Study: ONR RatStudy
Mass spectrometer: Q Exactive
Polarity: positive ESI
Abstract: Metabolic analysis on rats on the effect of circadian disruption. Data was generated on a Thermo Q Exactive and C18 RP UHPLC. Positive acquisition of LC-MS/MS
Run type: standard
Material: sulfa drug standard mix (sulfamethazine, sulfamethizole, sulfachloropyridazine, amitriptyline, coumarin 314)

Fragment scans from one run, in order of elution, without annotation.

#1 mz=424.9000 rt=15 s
MZ: 90.977 220.935 288.922
norm. int.: 100 74 37

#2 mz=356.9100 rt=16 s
MZ: 90.977 220.935 288.921 320.859
norm. int.: 100 68 28 3

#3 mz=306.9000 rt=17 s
MZ: 62.982 80.948 90.977 97.028 101.015 107.967 127.039 164.921 192.222 205.003 263.904 264.904 265.902 278.116
norm. int.: 5 5 100 6 5 36 4 26 5 5 4 6 9 5

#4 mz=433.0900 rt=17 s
MZ: 90.977 185.041 203.053 365.106 366.110
norm. int.: 6 14 26 100 17

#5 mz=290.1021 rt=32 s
MZ: 76.898 84.960 90.977 190.087 192.911 200.107 220.934 248.901 266.911 290.102
norm. int.: 3 6 59 3 3 3 10 10 4 100

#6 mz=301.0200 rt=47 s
MZ: 185.082 186.090 204.032 221.059 222.061 232.929
norm. int.: 5 18 3 100 13 4

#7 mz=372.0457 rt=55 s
MZ: 73.047 91.057 101.060 147.065 232.073 233.077 260.068 261.071 268.978 278.079 285.009 286.009 287.007 299.062 304.057 355.070 356.073 357.067
norm. int.: 24 57 3 3 48 5 100 25 4 14 26 8 4 4 3 15 9 4

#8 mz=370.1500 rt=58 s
MZ: 73.047 91.057 96.892 101.060 111.044 112.994 129.055 147.065 167.056 169.109 192.102 244.096 262.144 264.159 268.978 282.170 285.009 290.139 303.023 308.148 326.160 327.164 355.071 370.150
norm. int.: 37 100 4 7 7 4 7 8 6 16 6 5 6 9 6 9 74 5 6 22 77 16 49 44

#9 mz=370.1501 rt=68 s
MZ: 73.047 91.057 129.055 151.099 169.110 173.121 192.102 218.118 234.112 262.144 264.160 268.979 282.170 285.009 303.020 308.148 309.152 326.160 327.163 355.069 370.150
norm. int.: 23 56 5 12 18 4 11 11 5 17 26 4 5 34 3 26 4 100 15 22 39

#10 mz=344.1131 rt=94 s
MZ: 123.035 147.959 163.076 167.951 198.091 211.099 212.103 243.743 300.123 301.125 344.113
norm. int.: 4 3 7 4 5 100 15 4 66 17 17

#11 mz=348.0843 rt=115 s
MZ: 80.948 167.908 232.076 276.063 348.084
norm. int.: 4 4 4 14 100

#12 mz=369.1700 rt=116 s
MZ: 113.023 127.039 131.034 145.050 159.065 160.069 164.107 165.110 244.097 272.091 304.118 305.121 318.135 350.160 351.164 369.174
norm. int.: 11 3 22 15 100 9 36 4 4 21 21 4 18 48 18 4

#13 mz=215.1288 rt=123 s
MZ: 213.114 215.129
norm. int.: 3 100

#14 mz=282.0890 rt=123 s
MZ: 92.050 93.053 108.044 109.048 122.071 124.087 125.091 157.015 158.007 159.010 188.028 204.044 205.047 206.039 207.043 213.114 282.090
norm. int.: 17 3 27 4 4 59 10 6 45 3 4 6 11 100 9 7 19

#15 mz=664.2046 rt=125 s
MZ: 137.021 188.107 191.031 207.027 210.089 211.092 228.100 229.103 301.072 324.120 340.079 342.132 343.135 368.111 386.121 387.125
norm. int.: 5 4 4 18 100 11 76 9 5 10 3 18 3 17 78 15

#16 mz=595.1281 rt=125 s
MZ: 91.057 135.072 164.108 204.044 272.091 279.089 290.102 301.075 317.047 317.126 318.050 318.132 323.055 335.050 485.304 509.230
norm. int.: 8 4 8 4 4 5 18 4 100 8 16 24 5 4 6 4

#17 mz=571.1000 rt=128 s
MZ: 146.069 293.013 301.072 302.075
norm. int.: 3 19 100 13

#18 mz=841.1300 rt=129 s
MZ: 293.013 294.015 301.073 302.075
norm. int.: 53 4 100 13

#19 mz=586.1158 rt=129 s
MZ: 92.049 108.044 116.028 156.011 157.015 271.032 272.034 314.995
norm. int.: 5 10 3 86 6 100 11 20

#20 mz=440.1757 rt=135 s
MZ: 57.055 122.004 253.134 254.141 269.127 283.730 440.176
norm. int.: 2 3 4 13 3 4 100

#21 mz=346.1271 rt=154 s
MZ: 63.026 76.110 77.090 78.054 80.948 94.051 130.064 159.017 218.079 346.128
norm. int.: 4 5 5 5 13 5 5 6 5 100

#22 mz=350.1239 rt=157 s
MZ: 54.898 90.977 176.107 222.113 250.108 282.905 308.961 350.124
norm. int.: 3 62 9 11 8 6 7 100

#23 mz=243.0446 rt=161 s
MZ: 105.034 107.967 179.002 197.012 198.017 215.023 220.030 220.907 220.991
norm. int.: 5 3 18 100 5 28 5 5 3

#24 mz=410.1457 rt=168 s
MZ: 98.060 118.086 260.091 289.131 334.129 348.107 377.148 378.151
norm. int.: 3 8 3 23 10 4 100 25

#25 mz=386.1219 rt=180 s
MZ: 54.027 138.834 140.844 232.929 358.854 386.122
norm. int.: 4 5 5 34 6 100

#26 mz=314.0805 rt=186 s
MZ: 68.050 92.050 93.053 108.045 109.048 127.050 154.061 155.069 156.012 156.077 157.015 157.081 158.007 158.082 159.011 173.059 220.018 230.080 245.104 246.106 247.109 314.080
norm. int.: 4 30 5 48 8 3 4 6 13 100 10 17 75 11 7 4 13 4 22 4 6 26

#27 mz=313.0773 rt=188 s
MZ: 68.050 92.050 93.053 108.045 109.048 127.050 154.061 155.069 156.012 156.077 157.015 157.081 158.007 158.082 173.059 174.063 218.023 219.027 220.019 231.083 245.104 246.107 247.109 313.078
norm. int.: 3 29 14 47 22 3 4 7 55 100 44 50 37 6 3 3 7 9 7 3 14 27 3 75

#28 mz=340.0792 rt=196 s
MZ: 58.066 80.948 114.994 296.095 296.125 302.285 306.727 340.080
norm. int.: 7 9 6 6 37 5 5 100

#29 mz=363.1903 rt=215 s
MZ: 57.070 149.024 272.092 273.095 290.102 291.106 318.134
norm. int.: 14 13 53 10 100 15 3

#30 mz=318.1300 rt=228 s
MZ: 200.107 204.933 216.102 228.102 244.097 245.100 246.113 246.244 247.117 272.128 278.190 318.134
norm. int.: 4 3 23 7 61 13 100 4 16 13 13 93

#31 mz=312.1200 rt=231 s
MZ: 57.070 84.960 97.031 108.044 121.160 156.012 156.078 179.088 220.907 248.901 266.081 267.086 284.092 285.094 288.928 312.122
norm. int.: 6 6 4 12 4 30 36 5 7 31 100 21 78 18 21 29

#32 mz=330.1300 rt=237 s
MZ: 84.993 90.977 96.130 98.984 124.088 131.144 132.988 220.936 284.091 285.095 302.102 303.105
norm. int.: 3 15 3 31 4 4 5 7 100 17 71 21

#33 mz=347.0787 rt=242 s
MZ: 72.026 80.948 90.977 92.962 109.102 122.084 138.114 256.061 274.071 275.074 287.354 347.080
norm. int.: 5 35 10 5 6 6 5 56 100 12 6 88

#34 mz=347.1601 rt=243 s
MZ: 80.948 256.060 257.064 274.071 275.075 302.102
norm. int.: 7 48 7 100 17 9

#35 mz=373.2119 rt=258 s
MZ: 74.097 75.100 90.976 268.097 269.100 286.108 300.123
norm. int.: 100 4 6 48 8 20 19

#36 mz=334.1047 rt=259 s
MZ: 135.003 287.111 334.105
norm. int.: 7 10 100

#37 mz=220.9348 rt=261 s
MZ: 57.070 87.044 90.977 119.049 137.096 174.985
norm. int.: 4 7 100 6 3 4

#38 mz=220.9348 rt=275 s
MZ: 90.977 119.049 174.985 178.124
norm. int.: 100 9 4 4

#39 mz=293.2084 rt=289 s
MZ: 90.977 101.060 175.886 247.123 265.131 293.208
norm. int.: 16 4 4 9 6 100

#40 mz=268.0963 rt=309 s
MZ: 85.065 90.977 98.984 155.047 268.097
norm. int.: 3 8 100 5 27

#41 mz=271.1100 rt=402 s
MZ: 124.087 135.003 162.998 207.962 230.141 231.123
norm. int.: 13 19 50 12 100 25

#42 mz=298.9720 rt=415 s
MZ: 87.977 89.060 90.977 104.008 162.998 184.889 190.020 230.986
norm. int.: 14 7 43 7 100 13 7 7

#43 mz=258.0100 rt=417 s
MZ: 80.948 87.977 90.977 104.008 105.004 147.015 190.020
norm. int.: 3 100 20 80 11 19 27

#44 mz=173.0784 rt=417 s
MZ: 130.061 131.066 131.081 173.079
norm. int.: 100 5 8 31

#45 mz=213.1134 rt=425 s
MZ: 59.061 62.982 87.977 89.060 93.932 112.076 129.048 130.061 133.087 145.043 153.103 170.188 172.010 173.082 195.124 213.114
norm. int.: 1 1 1 1 1 1 1 1 1 1 1 1 1 1 1 100

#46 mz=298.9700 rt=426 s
MZ: 87.977 89.060 90.977 104.008 133.086 135.003 162.998 164.001 184.889 190.019 230.986
norm. int.: 13 5 44 8 3 4 100 4 13 6 9

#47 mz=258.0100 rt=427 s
MZ: 80.948 87.977 90.977 104.008 105.004 120.987 147.014 148.009 190.020
norm. int.: 6 100 21 79 8 5 17 5 24

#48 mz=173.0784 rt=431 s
MZ: 59.061 90.977 100.112 113.071 114.055 130.061 131.066 131.081 173.079
norm. int.: 4 4 3 4 3 100 6 15 36

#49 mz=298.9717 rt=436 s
MZ: 87.977 89.060 90.977 104.008 147.014 162.998 164.001 184.889 190.020 230.985
norm. int.: 10 4 37 8 3 100 5 15 4 7

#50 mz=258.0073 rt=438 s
MZ: 80.948 87.977 90.977 104.008 105.004 120.987 147.014 148.010 190.020
norm. int.: 12 100 15 85 9 5 16 4 22

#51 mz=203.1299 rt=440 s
MZ: 62.982 90.977 95.010 121.016 121.076 122.071 135.003 139.027 145.076 146.071 161.069 161.107 162.043 162.064 162.103 162.907 162.998 163.048 163.086 163.098 163.123 175.123 176.119 186.103 187.098 203.129
norm. int.: 3 63 3 9 3 4 11 14 4 4 4 9 100 5 23 14 43 4 8 7 5 3 4 10 15 66
